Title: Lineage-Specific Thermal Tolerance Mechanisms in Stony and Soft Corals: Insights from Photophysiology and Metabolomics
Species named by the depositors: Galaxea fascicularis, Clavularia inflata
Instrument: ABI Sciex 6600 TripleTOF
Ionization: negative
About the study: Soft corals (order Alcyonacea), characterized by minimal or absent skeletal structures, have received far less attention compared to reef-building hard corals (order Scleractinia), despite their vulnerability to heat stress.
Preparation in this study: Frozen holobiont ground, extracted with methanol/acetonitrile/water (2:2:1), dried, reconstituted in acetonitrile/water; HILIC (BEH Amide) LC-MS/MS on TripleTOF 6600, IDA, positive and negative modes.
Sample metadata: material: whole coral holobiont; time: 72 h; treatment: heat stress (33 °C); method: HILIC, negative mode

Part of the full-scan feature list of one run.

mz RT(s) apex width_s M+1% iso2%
226.017 36 2.4e4 3 - -
777.556 36 1.4e4 4 - -
219.102 37 1.2e4 3 - -
269.247 37 2.4e4 4 - -
221.118 38 1.2e4 4 - -
818.580 39 1.6e4 5 - -
556.380 39 1.6e4 3 - -
98.025 39 1.1e4 9 - -
474.136 39 4.7e3 3 - -
575.336 39 4.1e3 3 - -
846.608 40 2.2e4 4 40 29
1017.570 40 2.0e4 2 68 -
574.281 40 2.0e4 8 28 13
547.260 40 1.9e4 8 39 -
873.633 40 1.6e4 3 47 -
545.248 40 1.5e4 8 24 -
991.556 40 1.4e4 2 56 -
308.293 40 1.3e4 4 - -
913.571 40 1.2e4 3 - -
487.287 40 1.1e4 6 - -
930.601 40 1.0e4 2 - -
880.626 40 1.0e4 4 - -
1020.549 40 6.8e3 3 - -
951.544 40 6.4e3 5 - -
594.504 40 4.9e3 3 - -
629.342 40 4.2e3 4 - -
550.276 40 3.6e3 7 - -
515.318 40 3.4e3 7 - -
322.068 40 3.4e3 8 - -
60.017 40 2.4e3 6 - -
931.536 41 2.5e4 3 - -
845.602 41 1.9e4 6 - -
870.613 41 1.9e4 4 72 -
671.507 41 1.6e4 3 48 -
896.628 41 1.1e4 4 50 44
882.645 41 1.0e4 4 62 -
655.477 41 1.0e4 3 - -
878.619 41 6.9e3 3 - -
140.968 41 6.4e3 3 - -
820.583 41 5.5e3 3 - -
884.626 41 5.1e3 3 - -
892.603 41 4.6e3 3 - -
890.586 41 3.7e3 3 - -
597.479 41 3.0e3 6 - -
563.319 41 2.7e3 4 - -
492.329 41 2.6e3 5 - -
822.428 41 2.5e3 3 - -
73.029 41 1.7e3 6 - -
868.599 41 2.6e4 4 - -
840.577 41 2.6e4 5 50 -
832.580 41 2.4e4 6 43 27
864.569 41 2.2e4 4 57 97
794.597 41 2.0e4 3 40 -
766.561 41 2.0e4 4 34 -
778.566 41 2.0e4 5 44 -
860.602 41 1.8e4 5 - -
808.622 41 1.7e4 4 44 -
707.495 41 1.7e4 4 43 -
764.542 41 1.4e4 6 36 -
572.269 41 1.2e4 9 41 -
814.560 41 1.2e4 5 - -
838.576 41 1.2e4 4 58 -
862.563 41 1.1e4 3 34 -
709.510 41 1.1e4 4 40 -
796.545 41 9.6e3 4 50 -
790.541 41 9.0e3 6 - -
534.484 41 7.0e3 5 - -
822.564 41 6.6e3 4 48 -
740.497 41 6.4e3 4 63 -
792.567 41 6.2e3 4 - -
739.491 41 6.2e3 3 - -
768.528 41 6.0e3 5 - -
762.524 41 5.5e3 3 - -
734.510 41 5.4e3 4 - -
705.480 41 5.4e3 3 49 -
219.174 41 4.8e3 8 - -
119.017 41 3.7e3 6 - -
767.519 41 3.2e3 5 - -
837.589 41 3.0e3 4 - -
733.512 41 2.8e3 3 - -
886.611 41 2.7e3 3 - -
154.946 41 2.4e3 4 - -
681.480 42 2.1e4 4 46 16
618.472 42 1.9e4 3 36 -
726.541 42 1.9e4 5 33 -
171.011 42 1.9e4 3 - -
754.570 42 1.8e4 5 28 -
813.568 42 1.7e4 4 - -
798.558 42 1.5e4 8 - -
604.455 42 1.4e4 3 28 -
94.981 42 8.6e3 6 - -
491.318 42 8.4e3 6 - -
253.092 42 7.4e3 8 - -
910.610 42 7.1e3 6 52 -
781.584 42 6.9e3 6 - -
735.520 42 6.5e3 4 - -
789.535 42 6.0e3 6 - -
679.466 42 5.7e3 5 - -
768.581 42 4.7e3 4 - -
738.530 42 4.2e3 6 - -
